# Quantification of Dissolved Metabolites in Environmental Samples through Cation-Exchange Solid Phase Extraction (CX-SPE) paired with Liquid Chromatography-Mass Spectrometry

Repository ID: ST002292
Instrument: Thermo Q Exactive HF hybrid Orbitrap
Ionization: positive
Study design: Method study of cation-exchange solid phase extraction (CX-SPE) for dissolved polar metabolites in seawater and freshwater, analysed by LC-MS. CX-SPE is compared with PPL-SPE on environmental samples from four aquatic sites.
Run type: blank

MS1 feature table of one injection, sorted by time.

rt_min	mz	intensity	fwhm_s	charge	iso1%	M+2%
7.57	261.121	3.4e4	11	-	-	-
7.57	238.061	3.2e4	10	-	-	-
7.57	220.133	2.5e4	37	-	-	-
7.57	113.046	2.3e4	17	-	-	-
7.57	111.075	1.5e4	7	-	-	-
7.59	179.035	4.7e4	43	-	-	-
7.59	227.156	3.7e4	17	-	-	-
7.59	131.162	3.2e4	15	-	-	-
7.59	391.190	3.1e4	118	-	-	-
7.59	680.994	2.8e4	12	-	-	-
7.59	78.956	2.7e4	14	-	-	-
7.59	235.075	2.5e4	16	-	-	-
7.59	227.139	2.2e4	6	-	-	-
7.59	616.264	2.2e4	11	-	-	-
7.59	318.300	2.1e4	18	-	-	-
7.59	275.103	2.0e4	8	-	-	-
7.59	399.972	1.8e4	5	-	-	-
7.60	106.948	3.9e4	8	-	-	-
7.60	202.993	3.4e4	16	-	-	-
7.60	178.986	2.5e4	68	-	-	-
7.60	76.076	1.7e4	7	-	-	-
7.62	180.379	6.8e4	18	-	-	-
7.62	181.647	6.1e4	18	-	-	-
7.62	150.965	5.4e4	16	-	-	-
7.62	181.192	4.6e4	11	-	-	-
7.62	104.969	4.5e4	12	-	-	-
7.62	135.011	3.5e4	13	-	-	-
7.62	369.101	2.6e4	19	-	-	-
7.62	268.154	2.6e4	46	-	-	-
7.62	185.128	2.3e4	15	-	-	-
7.62	422.203	2.3e4	35	-	-	-
7.62	523.231	2.3e4	17	-	-	-
7.62	545.998	2.1e4	8	-	-	-
7.62	164.107	2.0e4	21	-	-	-
7.62	139.018	2.0e4	18	-	-	-
7.62	145.995	1.7e4	6	-	-	-
7.63	163.001	6.2e4	11	-	-	-
7.63	180.832	4.4e4	8	-	-	-
7.63	299.160	3.6e4	61	-	-	-
7.63	252.138	3.4e4	29	-	-	-
